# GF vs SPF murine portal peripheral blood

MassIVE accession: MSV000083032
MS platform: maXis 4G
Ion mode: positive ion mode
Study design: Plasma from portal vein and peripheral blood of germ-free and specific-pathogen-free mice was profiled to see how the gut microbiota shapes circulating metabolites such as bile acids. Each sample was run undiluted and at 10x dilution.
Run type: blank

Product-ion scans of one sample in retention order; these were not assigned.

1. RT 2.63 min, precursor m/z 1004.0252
83.021	3
86.097	6
240.875	5
619.506	3
677.231	4
758.635	3
815.678	3
816.829	3
822.825	3
824.687	3
851.977	4
922.995	3
943.988	100
944.996	25

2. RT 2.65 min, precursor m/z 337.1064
140.988	32
177.014	19
182.951	13
205.113	13
238.040	17
250.844	18
253.954	14
262.946	13
278.890	15
281.936	16
290.855	13
292.882	36
313.002	17
337.105	100

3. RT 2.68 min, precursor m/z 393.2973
113.130	8
130.999	7
146.995	9
176.029	8
186.954	9
209.030	8
213.035	10
244.906	11
313.002	8
314.957	7
330.178	10
337.107	9
380.846	7
393.297	100

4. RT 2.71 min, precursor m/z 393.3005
115.036	11
199.027	11
235.055	10
237.938	10
261.004	10
268.135	10
295.194	11
302.941	15
334.166	11
355.827	11
358.396	12
374.013	10
379.408	12
393.305	100

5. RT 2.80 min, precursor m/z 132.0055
79.055	11
84.960	100
90.906	20
93.022	12
102.973	4
108.987	11
112.993	13
113.965	11
114.958	8
118.983	12
121.025	16
122.026	13
123.018	9
132.004	18

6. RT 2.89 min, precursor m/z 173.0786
84.960	100
85.948	15
110.009	16
113.966	12
125.988	41
128.986	14
131.930	17
132.007	30
136.933	12
144.000	27
148.982	15
150.018	44
161.968	15
173.082	42

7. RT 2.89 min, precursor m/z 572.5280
96.014	19
243.063	25
265.007	15
272.897	17
339.226	25
425.388	16
450.966	21
457.130	22
459.527	15
482.504	17
526.504	100
526.849	17
527.025	24
527.506	30

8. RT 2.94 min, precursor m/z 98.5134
78.000	37
83.001	17
87.005	69
89.006	12
96.011	100
96.120	8

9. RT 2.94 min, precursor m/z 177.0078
80.993	12
84.960	14
86.975	11
100.991	10
108.989	10
119.053	59
131.002	100
132.003	19
141.094	17
141.959	10
149.015	24
158.970	17
167.027	23
177.008	46

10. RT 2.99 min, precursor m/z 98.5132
78.001	14
81.071	3
86.020	11
87.004	98
92.032	11
94.919	4
96.010	100

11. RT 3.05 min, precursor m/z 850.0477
227.924	10
236.966	6
245.021	5
268.927	5
525.880	6
563.971	5
593.095	6
649.806	5
650.167	6
655.973	9
675.970	7
737.823	6
807.997	100
809.016	13

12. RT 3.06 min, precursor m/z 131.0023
84.960	81
85.007	30
87.018	28
89.940	29
90.903	37
96.010	29
98.001	42
98.023	28
99.019	37
112.029	35
113.968	100
117.016	30
120.025	34
121.049	33

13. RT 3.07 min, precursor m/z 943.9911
115.043	85
168.990	78
298.991	65
358.299	80
404.468	100
441.746	74
447.444	87
541.882	87
622.033	94
640.242	94
696.286	72
748.609	89
760.636	76
779.273	80

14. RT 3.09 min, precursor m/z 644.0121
175.023	9
191.020	10
259.074	10
274.030	10
351.834	10
361.949	10
376.324	12
388.368	13
518.977	11
523.933	10
576.693	11
600.167	13
622.056	15
644.008	100

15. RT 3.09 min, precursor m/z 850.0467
233.075	12
245.934	16
248.923	14
299.922	10
404.357	13
417.899	12
503.424	10
518.498	10
607.885	15
733.868	11
807.014	11
807.889	11
808.003	100
808.994	20

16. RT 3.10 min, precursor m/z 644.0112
139.006	9
287.334	10
353.361	9
370.922	9
397.463	9
476.971	9
499.861	13
503.309	9
507.882	10
510.859	10
530.962	9
545.912	19
557.298	11
644.008	100

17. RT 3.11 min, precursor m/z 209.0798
121.067	11
125.976	17
131.003	32
132.011	12
142.973	11
145.018	11
146.976	9
149.056	9
166.973	11
168.954	11
187.030	13
191.079	9
205.934	12
209.082	100

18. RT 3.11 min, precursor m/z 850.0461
245.940	6
299.926	13
322.938	8
339.934	5
378.931	6
675.972	9
676.987	5
684.064	7
695.974	8
718.344	6
718.927	6
807.997	100
808.993	16
850.051	25

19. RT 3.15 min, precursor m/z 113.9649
81.994	3
84.960	6
90.019	11
90.949	7
91.002	9
95.049	7
95.974	9
96.080	10
101.006	9
103.995	4
108.959	8
113.966	100

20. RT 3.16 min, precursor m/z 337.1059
120.080	14
217.069	16
240.890	12
246.891	13
252.959	15
257.066	17
277.036	13
281.131	15
284.009	16
286.031	12
290.862	13
298.060	14
332.980	13
337.109	100

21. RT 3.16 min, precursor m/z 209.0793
84.044	11
125.987	20
140.029	7
143.993	13
149.014	7
150.980	12
162.949	8
174.053	12
176.122	13
185.971	6
191.090	6
203.006	6
207.019	10
209.080	100

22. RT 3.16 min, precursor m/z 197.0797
110.009	20
111.958	15
123.042	28
136.048	14
146.961	19
149.022	14
150.016	15
156.963	15
172.960	14
172.984	22
175.030	16
183.916	10
195.128	10
197.081	100

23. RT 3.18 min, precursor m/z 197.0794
113.942	19
113.962	16
123.044	36
128.019	15
131.004	15
155.033	18
156.977	13
158.003	14
158.969	16
167.962	13
175.024	15
179.141	18
191.041	14
197.077	100

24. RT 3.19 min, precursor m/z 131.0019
82.983	64
84.958	100
88.980	39
90.978	31
93.024	96
102.912	32
106.964	31
108.018	48
108.037	44
112.028	37
119.016	34
121.966	36
122.020	42
131.001	52

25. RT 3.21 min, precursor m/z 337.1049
128.965	10
139.078	14
150.935	9
181.085	16
206.037	16
224.052	10
238.125	12
256.965	12
260.966	11
261.061	11
297.059	19
315.000	10
317.110	10
337.105	100

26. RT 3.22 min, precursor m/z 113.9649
88.968	8
90.001	11
90.946	23
91.003	17
97.065	20
100.943	10
111.047	13
113.965	100

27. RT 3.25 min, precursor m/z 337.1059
143.070	6
152.013	6
175.032	7
181.091	14
191.177	6
247.066	6
263.020	6
269.048	7
271.130	6
278.916	7
285.895	8
290.885	6
295.975	7
337.106	100

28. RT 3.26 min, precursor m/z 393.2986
149.021	40
165.088	15
197.052	14
212.917	15
264.914	13
275.070	15
281.169	24
314.861	15
339.146	13
344.101	15
346.954	13
347.182	24
349.854	13
393.304	100

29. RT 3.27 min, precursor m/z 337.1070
97.065	15
127.094	13
143.930	16
149.013	20
169.018	14
172.145	13
179.066	17
181.087	13
214.904	13
237.982	13
248.961	14
259.963	13
284.048	16
337.108	100

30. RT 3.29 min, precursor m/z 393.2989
139.008	16
187.982	11
209.079	14
215.998	10
267.084	11
280.043	11
294.012	11
297.122	20
304.994	12
347.196	12
379.884	15
385.035	13
389.066	12
393.296	100

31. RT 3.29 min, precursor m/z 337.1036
151.115	10
181.084	20
185.011	10
204.985	11
231.054	11
237.024	12
241.997	11
262.963	12
263.011	12
283.075	13
291.014	13
294.857	13
306.046	13
337.101	100

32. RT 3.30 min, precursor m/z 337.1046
114.949	7
146.974	9
149.014	7
157.015	11
165.112	7
184.998	7
209.083	17
232.052	12
256.088	8
258.877	7
294.023	9
315.153	7
335.180	7
337.107	100

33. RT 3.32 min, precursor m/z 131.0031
84.961	95
85.010	39
88.955	33
93.021	30
96.010	30
100.029	31
104.012	28
111.046	26
112.026	34
113.028	38
113.965	100
114.026	34
116.991	26
131.005	43

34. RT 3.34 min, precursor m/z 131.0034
78.998	47
81.012	46
84.007	82
84.961	73
88.939	53
88.958	48
90.904	80
93.021	53
99.001	51
108.040	47
113.965	100
120.027	62
122.021	84
131.006	90

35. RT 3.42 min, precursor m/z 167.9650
84.961	100
102.950	8
102.975	11
104.032	9
105.967	13
109.067	47
118.026	10
123.081	10
125.986	48
133.057	11
139.006	9
139.118	10
162.009	25
167.961	10

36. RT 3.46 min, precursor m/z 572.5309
131.004	30
149.010	16
183.032	17
274.992	21
327.873	24
341.022	17
399.930	26
443.439	16
446.038	18
489.542	16
495.226	20
526.508	100
527.008	18
532.017	17

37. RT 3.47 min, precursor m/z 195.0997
89.061	3
105.963	3
109.961	21
123.043	11
133.025	3
135.047	8
144.979	4
148.975	4
153.949	5
168.928	3
171.961	21
172.960	3
176.978	4
195.099	100

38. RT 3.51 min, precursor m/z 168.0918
81.072	10
84.962	92
88.019	13
103.043	12
109.066	15
112.047	14
121.054	23
123.047	10
125.985	24
131.006	16
143.999	11
148.042	11
150.018	10
168.091	100

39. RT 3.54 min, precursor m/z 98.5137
78.002	16
84.996	9
86.008	8
87.005	100
90.957	8
96.012	24
97.006	12

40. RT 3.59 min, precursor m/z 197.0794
111.118	13
112.028	10
115.939	10
123.043	43
125.985	10
137.057	9
138.081	10
144.962	10
159.037	10
168.959	12
174.984	25
175.051	9
186.989	11
197.076	100

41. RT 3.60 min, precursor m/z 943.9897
83.020	14
138.056	12
157.021	11
250.911	12
303.846	12
372.403	20
470.308	15
471.837	13
532.859	14
659.828	13
723.764	12
739.586	13
740.253	12
943.987	100

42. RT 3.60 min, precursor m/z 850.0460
185.944	7
238.957	9
249.906	7
320.916	10
371.045	9
528.330	9
543.960	10
563.803	8
622.061	8
675.981	8
696.059	7
807.998	100
809.001	26
850.041	10

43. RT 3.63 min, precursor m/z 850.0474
115.036	14
202.949	10
221.981	10
225.936	11
237.968	10
339.943	14
340.924	10
369.954	12
575.912	12
631.838	10
675.978	19
808.003	100
809.006	16
850.053	27

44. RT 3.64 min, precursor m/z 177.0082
112.990	27
114.973	15
131.001	48
134.975	14
135.014	17
141.048	21
141.954	19
145.013	14
146.041	18
147.002	16
149.013	100
158.955	18
166.985	17
167.027	31

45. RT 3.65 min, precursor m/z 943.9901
115.007	16
280.868	21
287.076	16
376.000	19
379.868	18
389.129	19
400.245	23
544.727	16
560.526	17
655.858	15
731.303	15
739.559	19
801.089	16
943.981	100

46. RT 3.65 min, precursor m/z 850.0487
224.004	7
281.004	8
359.956	7
409.950	7
422.974	7
450.453	8
478.500	7
492.658	8
512.843	8
689.344	7
693.985	8
807.997	100
809.011	20
850.055	18

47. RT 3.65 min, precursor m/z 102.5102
79.019	38
88.025	100
89.022	3
92.001	3
97.030	39

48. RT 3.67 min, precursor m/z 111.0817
78.001	19
79.019	6
84.016	7
87.005	100
88.004	7
88.022	13
90.012	14
93.023	5
96.010	46
99.013	11
100.012	7
105.016	12
106.018	15
111.083	21

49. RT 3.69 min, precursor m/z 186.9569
100.934	19
102.974	20
109.067	55
113.967	26
128.953	37
144.999	27
145.939	39
163.116	100
163.940	87
164.116	27
169.085	36
171.103	50
181.126	50
181.954	55

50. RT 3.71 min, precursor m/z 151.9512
84.946	10
97.026	27
99.927	8
100.972	13
105.046	16
107.962	100
111.082	77
124.074	16
128.934	8
131.956	8
135.014	13

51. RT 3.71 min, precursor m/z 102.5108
75.013	3
79.019	38
88.024	100
89.024	3
91.997	3
97.030	48

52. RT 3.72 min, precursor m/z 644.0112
341.861	20
370.346	18
374.915	13
435.238	18
442.387	14
461.901	15
473.937	25
477.500	15
484.246	14
500.842	13
522.967	14
551.951	17
555.996	16
644.014	100

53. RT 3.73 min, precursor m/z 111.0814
75.010	6
78.000	6
87.005	100
88.005	13
93.024	7
96.011	100
97.012	8
97.027	17
98.022	12
99.015	22
103.022	6
105.017	6
106.020	7
111.083	37

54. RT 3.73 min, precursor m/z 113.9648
81.996	26
83.059	7
85.049	7
90.948	40
90.999	25
92.002	30
95.090	13
97.066	12
100.006	12
100.030	12
101.032	8
103.012	17
104.033	13
113.965	100

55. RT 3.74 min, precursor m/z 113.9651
81.992	11
90.950	38
91.002	40
91.026	17
91.056	12
92.116	5
93.020	19
97.964	6
100.008	27
100.948	10
101.002	15
113.965	100

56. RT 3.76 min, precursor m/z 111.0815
78.000	10
79.020	5
82.996	5
84.017	9
87.006	100
89.010	5
93.021	5
93.074	7
96.012	49
97.008	5
98.017	7
99.013	20
103.023	6
111.084	21

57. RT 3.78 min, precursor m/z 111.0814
75.009	8
77.999	14
86.008	6
87.006	100
87.041	9
88.024	8
94.023	7
96.011	87
97.012	24
99.017	20
99.072	9
105.015	20
107.904	7
111.081	51

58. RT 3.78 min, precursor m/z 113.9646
84.962	10
86.009	10
90.947	20
91.002	21
91.025	15
92.000	23
95.086	8
100.006	40
100.944	6
101.007	37
102.946	10
108.960	15
113.964	100

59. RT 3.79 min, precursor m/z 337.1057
84.962	55
161.029	90
167.040	71
195.099	100
213.115	58
245.897	44
250.915	78
253.974	54
264.837	49
273.003	71
279.878	54
285.077	59
288.026	52
314.206	45

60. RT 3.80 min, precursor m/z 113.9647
81.995	12
82.996	27
84.013	12
90.948	84
91.003	100
93.032	11
99.009	13
100.007	54
101.002	8
113.966	52

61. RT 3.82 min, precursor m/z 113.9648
81.010	3
81.997	13
86.998	11
90.951	57
91.002	56
92.002	12
100.009	55
100.031	11
100.944	17
101.015	16
108.959	3
113.964	100

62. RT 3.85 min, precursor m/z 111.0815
78.000	28
79.005	7
82.998	11
84.016	22
87.005	100
92.903	4
93.021	5
95.024	6
96.010	45
97.010	4
99.016	19
101.001	4
105.015	4
111.082	20

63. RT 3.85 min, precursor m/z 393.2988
87.044	9
110.082	10
131.001	11
146.058	9
170.957	9
185.940	8
265.127	10
277.151	11
300.997	9
301.146	9
308.925	11
352.871	12
359.199	9
393.301	100

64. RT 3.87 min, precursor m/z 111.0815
77.999	7
80.009	7
82.997	9
87.006	86
88.004	24
88.028	8
90.009	15
93.021	11
96.010	100
98.025	8
99.015	8
106.013	14
107.029	10
111.082	46

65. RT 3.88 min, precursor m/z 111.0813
78.001	22
79.021	9
82.998	12
84.017	7
87.005	100
88.006	8
88.026	13
90.013	9
92.899	7
96.010	81
97.010	11
97.029	18
99.015	44
111.081	41

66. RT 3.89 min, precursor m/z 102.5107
79.020	28
84.016	4
88.024	100
89.025	3
90.943	2
91.001	4
97.031	45

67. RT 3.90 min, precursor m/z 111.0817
78.001	16
84.019	4
87.005	100
88.005	6
88.024	12
91.053	4
93.021	6
93.076	3
96.010	50
97.007	7
97.031	9
99.019	7
108.025	3
111.083	15

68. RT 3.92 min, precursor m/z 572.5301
222.944	12
311.029	12
363.387	12
372.969	15
393.434	15
412.923	15
453.937	12
467.493	12
490.745	13
526.505	100
527.005	37
530.963	13
548.512	17
565.992	13

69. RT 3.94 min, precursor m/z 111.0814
78.000	25
82.996	5
84.015	6
87.004	70
87.992	7
88.025	6
90.016	5
93.022	11
96.010	100
98.010	16
99.016	31
101.022	7
109.021	11
111.082	51

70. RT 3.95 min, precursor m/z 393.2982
131.003	23
149.028	16
235.091	14
291.064	12
294.009	15
311.159	13
324.933	13
331.006	13
335.092	12
341.970	14
363.181	14
365.993	13
373.168	13
393.296	100

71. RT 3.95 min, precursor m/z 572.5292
183.031	20
190.065	15
254.935	15
257.839	14
266.942	15
272.888	23
334.884	15
339.979	21
351.023	21
395.033	20
397.972	16
526.501	100
526.946	21
527.009	14

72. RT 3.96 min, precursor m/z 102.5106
78.955	3
79.020	22
84.962	4
85.030	2
85.065	2
88.024	100
89.027	3
91.001	5
97.029	67

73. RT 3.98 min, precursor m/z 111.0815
78.000	14
83.086	5
87.005	100
88.004	5
96.011	44
97.012	6
98.017	8
99.018	34
99.950	7
102.032	10
105.015	35
106.026	5
108.023	5
111.080	26

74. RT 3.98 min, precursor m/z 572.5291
95.090	17
175.962	18
188.005	12
229.924	14
271.979	14
306.851	14
330.972	13
380.992	12
408.751	15
492.789	12
526.506	100
527.001	43
539.741	14
541.842	12

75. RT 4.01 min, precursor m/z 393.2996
112.993	11
149.021	10
181.053	10
221.115	10
250.928	13
252.908	13
266.914	12
274.881	12
278.858	11
289.941	11
328.982	13
363.161	11
380.424	13
393.296	100

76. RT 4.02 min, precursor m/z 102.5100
78.924	3
79.019	43
84.960	2
88.025	100
89.025	3
97.032	21
100.007	3

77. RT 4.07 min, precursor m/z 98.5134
79.019	8
86.011	8
87.006	100
88.024	18
96.011	44
97.011	7

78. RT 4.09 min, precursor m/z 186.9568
75.027	41
81.074	24
105.937	25
117.959	36
127.093	19
128.953	33
131.009	21
135.948	21
149.017	24
163.117	100
163.943	59
174.978	26
181.128	28
181.955	25

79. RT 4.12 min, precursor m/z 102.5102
79.019	28
79.062	3
88.025	100
97.030	40
100.034	3

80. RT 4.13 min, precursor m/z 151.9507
95.051	9
97.024	4
107.014	13
107.076	14
107.960	100
108.958	13
109.068	14
110.012	12
113.993	11
128.996	17
129.031	22
134.059	15
149.986	12
151.953	13

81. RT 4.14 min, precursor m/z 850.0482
245.942	7
373.084	7
392.860	9
451.962	7
620.362	8
657.590	9
675.976	9
704.834	9
752.131	7
808.001	100
808.453	7
808.767	8
809.004	26
850.056	20

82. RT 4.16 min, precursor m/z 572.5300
131.003	13
149.013	25
252.971	17
273.933	14
302.834	15
335.982	22
454.548	15
457.394	14
459.932	14
477.789	20
501.150	15
503.785	17
526.508	68
527.005	100

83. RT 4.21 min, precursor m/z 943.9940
141.976	22
344.926	22
352.036	19
385.903	27
389.446	18
454.803	17
498.085	17
543.470	18
622.026	22
677.751	18
689.793	18
716.826	20
794.320	19
943.995	100

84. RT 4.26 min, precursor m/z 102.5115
75.011	3
79.019	65
84.961	2
88.025	100
90.022	4
97.029	57
98.029	4

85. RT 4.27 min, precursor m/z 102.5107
79.020	40
88.025	100
97.030	45

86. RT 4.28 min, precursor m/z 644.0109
220.967	13
266.911	15
371.129	15
389.872	14
422.380	14
440.873	14
441.093	14
500.358	15
512.578	16
520.729	20
524.918	14
571.052	13
641.026	14
644.010	100

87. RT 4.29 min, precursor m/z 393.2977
105.034	72
110.056	65
129.110	72
203.862	89
204.051	82
215.057	67
231.058	65
241.004	75
248.102	72
295.850	67
305.880	100
318.855	70
346.860	74
349.028	77

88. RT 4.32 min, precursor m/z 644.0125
185.065	19
314.051	18
319.012	18
419.853	24
432.940	15
445.848	19
460.876	17
483.373	17
486.525	15
523.410	19
534.253	16
588.076	19
607.374	17
644.009	100

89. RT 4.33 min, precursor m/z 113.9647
82.995	14
90.949	13
91.003	100
92.000	12
92.954	8
97.068	10
100.008	13
101.007	28
104.007	18
113.965	80

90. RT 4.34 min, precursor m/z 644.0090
184.988	25
286.896	25
341.987	17
360.879	22
409.023	17
416.392	32
510.564	25
539.326	18
542.001	18
556.037	17
567.240	19
602.558	32
622.012	22
644.010	100

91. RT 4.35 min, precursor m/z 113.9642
90.947	3
91.002	20
91.999	13
98.984	5
100.008	16
104.032	11
113.964	100
